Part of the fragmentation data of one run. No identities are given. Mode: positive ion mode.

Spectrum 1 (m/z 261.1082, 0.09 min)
98.976:999 99.979:321 141.005:248 159.032:225 158.996:224 140.003:219 201.063:206 160.036:185 159.999:139 220.060:105 201.028:104 200.060:99 219.091:87 244.129:80 220.100:66 178.057:65 201.014:63 219.129:59

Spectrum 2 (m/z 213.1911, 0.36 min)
114.893:999 88.114:534 96.922:424 112.897:163 213.188:108 127.088:81 85.042:61 171.114:54 196.126:37 84.081:35 126.093:34 171.082:32 130.084:30 153.100:27 154.882:26 154.088:24 196.086:22 80.950:21

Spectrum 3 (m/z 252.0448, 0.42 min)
252.047:999 235.168:395 168.111:192 210.162:160 210.119:130 88.112:88 126.067:72 169.096:69 150.023:52 101.059:51 167.065:36 151.089:35 109.040:34 149.024:29 179.104:28 209.112:27 59.052:22 234.149:22

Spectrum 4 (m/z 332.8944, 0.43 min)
234.918:999 136.940:946 250.114:235 251.129:206 250.062:176 273.094:154 251.040:118 251.109:118 259.067:90 273.137:61 98.984:55

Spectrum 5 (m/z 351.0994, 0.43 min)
351.100:999 127.092:18 269.007:17 333.161:16 136.938:15 291.193:15 274.985:14 252.919:14 269.122:11 239.132:10 238.112:10 59.062:10 102.130:9 334.159:8 292.191:7 138.062:5

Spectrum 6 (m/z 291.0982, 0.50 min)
128.956:999 273.151:646 256.201:313 88.113:275 81.067:176 59.066:150

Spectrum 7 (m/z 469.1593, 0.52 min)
469.162:999 409.164:554 452.167:304 410.172:85 396.096:47 83.060:33 411.166:32 332.128:29 283.171:26 406.818:21 177.112:21 283.197:18

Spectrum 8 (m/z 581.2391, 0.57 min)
283.106:999 581.232:924 295.107:264 241.097:168 253.097:148 537.241:146 297.121:80 463.205:77 437.199:72 409.167:61 519.228:49 213.105:48 240.090:42 229.097:40 402.181:34 438.191:33 194.117:31 195.117:30

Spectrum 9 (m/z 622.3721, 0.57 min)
622.378:999 219.174:695 387.180:326 404.210:202 409.165:47 105.070:38 605.598:34 437.194:29 236.168:28 560.125:22 438.186:19 437.173:19

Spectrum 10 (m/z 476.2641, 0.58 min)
88.114:999 417.213:667 119.088:466 89.117:392 459.262:181 415.216:172 393.218:168 59.064:160 459.327:151 459.213:149 441.298:119 310.163:112 120.086:70 135.081:66 120.095:61 459.288:60 441.215:59 388.184:56

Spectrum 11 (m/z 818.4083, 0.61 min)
415.211:999 432.237:587 818.409:290 387.179:155 404.207:92 119.086:88 281.140:48 135.080:21

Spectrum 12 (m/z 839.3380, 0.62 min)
453.166:999 839.335:160 425.135:118

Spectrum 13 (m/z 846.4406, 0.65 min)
415.210:999 432.236:504 846.437:170 281.138:152 119.086:143 135.081:67 397.201:58 295.118:55

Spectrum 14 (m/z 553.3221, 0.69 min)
139.124:999 553.317:421 536.142:115 437.203:54 235.182:50 139.091:47 536.396:41 475.157:33 437.182:32 493.169:24

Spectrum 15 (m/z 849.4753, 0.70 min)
417.217:999 416.214:988 415.209:528 433.240:522 434.244:509 418.220:486 435.246:260 432.237:240 119.086:162 437.193:89 120.089:78 282.144:53 281.138:49 435.172:46 135.081:36 283.144:28

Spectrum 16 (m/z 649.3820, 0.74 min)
235.180:999 437.190:167 562.393:134 438.195:108 649.391:97 453.167:77 416.217:29 86.098:21

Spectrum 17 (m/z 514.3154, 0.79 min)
514.315:999 100.114:353 415.211:322 119.086:132 83.087:33 454.161:31 135.081:31 281.138:31 512.681:8 55.058:8 397.202:7

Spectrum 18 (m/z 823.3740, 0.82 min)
437.194:999 823.374:703 409.168:463 455.170:114 453.168:103 415.211:77 416.212:49 438.204:44 454.162:35 409.242:34 439.193:25 415.231:24 416.231:21

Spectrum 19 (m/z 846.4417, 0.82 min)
415.211:999 432.238:269 846.440:153 119.086:90 281.138:61 135.081:24

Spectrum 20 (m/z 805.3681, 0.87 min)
437.192:999 805.371:415 391.187:315 421.217:21

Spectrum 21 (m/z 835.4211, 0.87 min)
421.217:999 835.418:546 437.193:215 287.146:32 419.182:20

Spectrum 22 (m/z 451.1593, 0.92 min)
451.166:999 395.104:466 434.179:284 331.130:182 377.092:173 433.158:74 387.190:74 275.067:73 391.207:70 119.085:66 175.018:58 321.033:43 120.096:43 339.039:36 338.026:25 313.118:24 433.341:24 406.163:23

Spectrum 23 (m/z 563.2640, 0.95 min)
563.266:999 503.293:154 59.063:71 459.183:61 503.313:40 355.152:35 149.081:35 503.142:32 519.187:26 519.140:19 505.327:19 443.131:18 503.222:13 503.349:13 545.417:11 370.106:11 88.116:11 119.083:6

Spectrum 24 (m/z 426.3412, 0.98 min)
409.311:999 177.113:186 283.168:162 339.203:124 102.128:106 88.116:91 100.113:87 373.302:84 89.058:66 391.265:57 355.260:55 308.136:51 325.271:35 133.081:33 133.088:33 261.954:31 71.084:24 135.077:22

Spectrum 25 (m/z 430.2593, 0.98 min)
430.258:999 88.113:811 133.064:408 251.127:345 413.202:164 279.124:143 395.315:96 395.186:76 385.195:58 385.213:57 119.088:56 199.113:51 133.099:49 102.130:45 120.093:35 413.186:28 263.127:26 413.308:24

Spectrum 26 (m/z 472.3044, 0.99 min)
472.305:999 88.114:415 427.195:139 303.170:109 437.358:89 119.093:69 133.069:65 419.336:58 419.376:58 413.214:57 102.128:50 455.341:45 455.360:45 247.947:44 437.229:44 153.090:39 303.147:37 233.190:22

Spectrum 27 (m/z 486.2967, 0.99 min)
88.114:999 415.353:364 451.365:205 433.371:201 469.255:201 469.378:160 469.278:145 399.247:104 391.353:103 305.186:91 102.131:71 119.084:61 469.350:48 426.209:46 133.067:43 89.119:42 173.132:38 433.343:31

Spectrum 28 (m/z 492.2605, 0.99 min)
492.258:999 475.301:924 363.166:497 419.234:491 307.111:269 251.048:183 88.114:178 184.076:173 307.127:154 411.106:150 102.130:97 475.228:81 457.170:79 175.116:61 474.307:60 363.197:53 60.067:43 474.364:40

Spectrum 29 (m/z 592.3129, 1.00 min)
88.113:999 512.414:749 529.287:223 178.119:201 495.382:144 495.405:144 100.119:65 184.078:29

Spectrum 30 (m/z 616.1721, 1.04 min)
616.175:999 557.160:101 599.437:43 459.283:35 465.176:20 133.086:16 177.110:11 498.141:11 543.154:8 599.262:7 273.240:5 317.174:5 415.262:5 598.180:5 387.208:5 556.266:5 377.089:5

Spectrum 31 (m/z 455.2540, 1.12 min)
455.252:999 59.063:401 419.350:65 437.355:37 88.115:32 334.976:10

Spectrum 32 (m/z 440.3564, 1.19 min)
440.354:999 423.333:797 273.146:371 133.063:222 88.115:150 133.084:122 289.141:114 283.176:96 89.063:94 229.213:77 423.233:65 100.116:62 423.211:52 177.118:50 123.079:49 353.202:48 353.316:48 177.108:38

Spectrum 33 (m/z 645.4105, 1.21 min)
645.412:999 59.063:55 544.359:36 133.086:15 460.289:15 585.374:14 184.073:13 601.125:11 585.328:8 583.295:8 459.257:7 459.295:7 221.143:7 177.114:6 583.269:6 89.061:5

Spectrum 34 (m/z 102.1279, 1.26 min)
102.129:999 60.048:473 60.084:288 58.069:24 57.076:12

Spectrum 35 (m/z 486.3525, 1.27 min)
486.355:999 88.113:283 433.367:244 415.354:210 405.375:159 451.372:136 100.116:54 451.355:47 469.398:37 159.027:28 469.378:24 469.262:24 191.142:23 133.090:19 469.362:18 149.133:14 133.059:13

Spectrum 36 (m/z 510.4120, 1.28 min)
475.371:999 510.407:782 493.373:392 493.395:330 439.358:212 457.359:187 327.202:185 429.374:165 457.383:142 411.348:72 307.256:62 279.247:59 469.148:58 457.338:57 421.341:55 409.142:54 343.268:49 191.111:37

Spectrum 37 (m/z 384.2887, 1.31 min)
88.113:999 367.285:221 297.224:187 255.119:152 331.259:148 59.067:146 288.937:138 234.122:104 250.119:86 145.103:82 311.181:72 133.061:63 233.120:62 117.091:59 88.075:51 349.311:51 134.061:47 134.073:47

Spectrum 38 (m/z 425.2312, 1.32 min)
133.066:999 425.236:630 291.160:465 233.115:330 408.344:294 135.080:238 338.215:146 326.287:95 304.915:92 141.093:86 249.118:83 408.218:80 177.117:70 101.108:66 239.158:61 233.129:60 177.132:44 237.144:41

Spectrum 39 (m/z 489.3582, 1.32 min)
489.354:999 472.278:216 416.219:142 249.105:91 250.112:76 426.355:68 120.087:57 133.063:51 119.085:34 454.391:26 234.124:25 415.208:25 303.233:22 133.072:21 436.405:17 59.062:16 310.162:15 296.120:14

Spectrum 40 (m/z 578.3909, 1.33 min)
520.339:999 578.394:141 184.073:105 502.328:59 104.108:22

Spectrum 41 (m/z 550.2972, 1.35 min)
550.303:999 184.074:645 491.275:433 533.244:383 185.072:235 542.318:235 186.076:230 515.366:229 119.086:204 533.269:150 533.188:133 509.183:98 492.224:96 509.198:95 237.150:67 88.117:61 237.166:44 104.108:44

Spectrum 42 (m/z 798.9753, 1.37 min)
798.976:999 542.308:117 104.110:107 763.212:69 755.131:69 737.235:68 737.198:57 543.327:44 539.306:29 625.216:16

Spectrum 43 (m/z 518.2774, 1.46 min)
459.247:999 313.273:378 146.981:250 86.099:25

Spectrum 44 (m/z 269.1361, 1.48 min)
84.082:999 209.134:788 137.130:718 95.084:664 251.192:647 196.128:572 102.133:550 168.064:530 153.111:506 141.130:485 252.172:432 252.190:432 233.225:416 144.158:327 139.001:321 84.092:250 254.177:217 252.161:216

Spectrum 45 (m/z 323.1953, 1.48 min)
323.199:999 262.985:87 104.992:62 306.285:39 240.155:35 222.122:33 84.082:28 262.975:27 240.130:26 222.093:25 180.073:22 88.110:21 88.121:21 152.051:21 281.203:19 102.133:17 152.100:14 151.091:14

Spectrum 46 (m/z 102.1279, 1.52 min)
102.129:999 60.048:592 60.085:268 58.068:18

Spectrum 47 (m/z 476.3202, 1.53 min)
476.321:999 74.097:233 393.220:169 423.340:131 459.261:129 441.321:86 310.158:25 88.110:23 84.084:19 458.350:15 420.248:15 88.118:13 313.276:13

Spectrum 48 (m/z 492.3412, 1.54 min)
475.297:999 363.169:686 419.234:513 88.115:397 307.110:350 102.128:179 89.119:157 251.046:139 475.397:109 419.260:79 90.122:66 456.335:66 369.017:59 447.160:49 419.212:47 439.314:32 411.331:31 307.155:27

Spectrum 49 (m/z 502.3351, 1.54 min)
502.339:999 100.114:151 485.344:142 88.114:87 359.202:48 443.276:35 189.169:34 485.284:34 399.244:26 291.229:25 313.270:23 83.087:20 247.207:20 443.293:19 485.304:17 165.093:16 133.090:15 443.260:15

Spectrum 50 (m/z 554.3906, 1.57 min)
496.338:999 554.391:136 184.073:127 478.326:82 104.108:26

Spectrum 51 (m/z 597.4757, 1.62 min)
496.339:999 597.468:463 498.345:105 497.342:87 184.072:84 535.282:82 104.108:65 59.064:37 478.317:30 478.338:22

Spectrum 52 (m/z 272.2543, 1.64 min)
230.149:999 254.211:992 255.140:877 170.083:859 255.233:818 237.189:507 88.113:412 59.066:337 219.221:325 100.114:324 214.154:321 213.094:320 143.083:263 135.111:255 93.071:247 255.192:234 237.158:225 230.106:222

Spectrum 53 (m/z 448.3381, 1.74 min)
448.332:999 340.209:624 348.722:389 431.315:224 133.086:160 439.831:151 431.266:149 413.293:117 413.345:117 177.111:105 88.117:101 89.063:88 412.326:87 219.122:85 431.239:60 349.219:54 353.217:40 133.091:33

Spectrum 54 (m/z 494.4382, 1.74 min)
494.438:999 88.114:301 435.283:43 477.282:36 229.000:31 434.270:23 183.044:22 165.020:18 435.154:17 365.171:16 86.095:14 435.264:11 164.034:11 163.018:10 477.320:9

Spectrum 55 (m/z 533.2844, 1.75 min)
522.351:999 533.280:796 485.263:428 474.270:287 237.165:235 504.341:156 429.307:144 146.983:143 515.420:126 328.292:126 473.304:121 327.285:100 293.219:95 104.106:91 473.250:91 451.186:88 59.063:75 516.353:63

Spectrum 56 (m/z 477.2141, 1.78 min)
435.167:999 477.212:704 229.001:497 183.041:248 165.029:155 117.010:75 379.098:52 379.114:51 147.020:44 417.156:38 215.088:26

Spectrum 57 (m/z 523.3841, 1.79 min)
184.073:999 505.346:582 185.075:284 104.107:222 105.111:56 340.292:55 125.000:51 86.097:35 521.692:31

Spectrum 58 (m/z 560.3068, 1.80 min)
560.306:999 501.231:127 104.107:32 318.271:25 543.381:18 504.288:18 283.250:17 319.271:17 525.436:16 504.265:14 543.450:13 263.231:13 282.245:12 299.246:12 317.267:11 321.200:9 281.240:9 439.176:9

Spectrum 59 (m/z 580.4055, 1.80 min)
522.354:999 580.401:311 184.073:99 504.345:59 520.696:31 497.085:22

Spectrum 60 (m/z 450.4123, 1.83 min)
450.414:999 88.114:663 433.161:190 319.196:61 397.323:61 392.247:60 349.190:57 59.064:55 404.369:46 397.302:45 391.209:45 60.078:41 227.140:34 390.340:30 303.232:26 186.146:21 145.099:18 433.319:16

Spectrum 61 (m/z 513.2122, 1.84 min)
457.149:999 513.213:552 250.984:121 496.398:60 327.208:36 328.206:34 327.193:34 478.405:25 478.385:21 460.394:20

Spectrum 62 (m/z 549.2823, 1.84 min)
549.280:999 437.188:123 437.205:78 531.447:69 59.063:52 489.148:41 184.074:37 489.240:36 491.137:26 491.331:20 435.353:19 490.241:15 133.067:15 489.211:13 185.075:13 219.048:10 489.190:10 435.176:10

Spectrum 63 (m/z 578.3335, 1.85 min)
578.329:999 518.253:315 298.274:271 88.113:199 560.472:178 542.467:91 435.163:82 279.124:76 560.450:70 517.171:67 561.243:62 165.125:59 457.221:56 448.359:55 457.200:54 561.435:46 518.217:45 119.089:43

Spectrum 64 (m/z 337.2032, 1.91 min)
319.193:999 320.280:134 295.209:121 320.298:115 151.097:101 225.051:91 170.993:84 254.145:82 236.134:74 194.094:71 59.063:68 277.151:64 156.977:60 153.017:59 149.070:59 122.973:53 84.081:47 335.165:47

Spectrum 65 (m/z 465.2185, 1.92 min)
235.147:999 448.352:729 412.329:509 313.147:457 331.147:450 220.124:335 430.341:290 223.174:289 429.342:267 465.214:232 259.019:173 135.119:150 299.239:149 237.171:133 378.210:125 377.085:125 281.100:108 259.004:104

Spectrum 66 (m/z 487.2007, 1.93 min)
443.316:999 88.113:593 469.321:294 427.174:210 303.162:177 123.111:150 119.088:74 404.213:68

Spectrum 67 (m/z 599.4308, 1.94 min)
319.196:999 512.363:658 510.364:260 526.284:187 511.350:173 219.175:143 435.259:139 510.336:117 470.227:113 59.061:112 104.110:102 539.365:78 581.471:72 531.297:69 364.198:64 492.353:49 436.247:47 229.002:45

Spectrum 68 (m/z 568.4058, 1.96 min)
510.354:999 568.405:149 184.073:108 492.342:69 104.108:22

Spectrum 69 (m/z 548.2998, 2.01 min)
548.307:999 531.273:873 119.086:211 503.252:89 447.193:80 263.127:78 184.073:70 397.204:69 133.064:60 313.123:43 444.321:41 407.315:40 530.365:39 100.113:36 487.282:36 488.305:31 411.185:28 505.283:27

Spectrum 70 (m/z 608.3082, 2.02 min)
88.114:999 591.461:571 465.178:539 573.445:417 548.299:388 492.276:160 445.203:156 555.435:143 104.108:134 279.232:123 591.345:90 573.494:83 433.204:80 259.011:80 488.313:77 100.114:76 449.337:66 447.350:52

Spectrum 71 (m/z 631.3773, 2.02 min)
631.379:999 532.272:386 525.229:135 509.291:131 59.063:74 614.513:73 119.085:73 263.133:50 544.182:45 129.106:44 510.286:43 614.173:38 596.484:37 533.340:35 509.275:35 528.203:29 525.240:29 355.232:29

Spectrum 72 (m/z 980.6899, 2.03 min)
532.336:999 590.354:719 532.362:156 920.443:145 473.252:130 133.091:110 531.359:110 815.375:102 628.206:90 473.239:78 628.251:60 918.716:36 917.455:36

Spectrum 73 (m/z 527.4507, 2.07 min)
328.205:999 327.201:941 510.188:940 510.408:445 454.125:397 133.086:333 89.061:187 177.112:162 134.089:102 453.120:97 223.052:88 398.065:79 178.116:75 224.055:69 457.149:60 471.110:59 283.178:47 221.137:42

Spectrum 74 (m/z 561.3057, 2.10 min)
561.302:999 59.063:89 281.168:88 543.435:81 501.164:54 543.404:49 337.225:39 544.464:35 517.191:34 449.182:34 423.098:31 517.236:28 502.275:27 529.387:21 282.248:20 501.314:20 281.246:20 525.424:14

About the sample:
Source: Homo sapiens
Material: plasma
Clinical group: scleroderma with PAH
Method: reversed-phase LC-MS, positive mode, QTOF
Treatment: rest
Project: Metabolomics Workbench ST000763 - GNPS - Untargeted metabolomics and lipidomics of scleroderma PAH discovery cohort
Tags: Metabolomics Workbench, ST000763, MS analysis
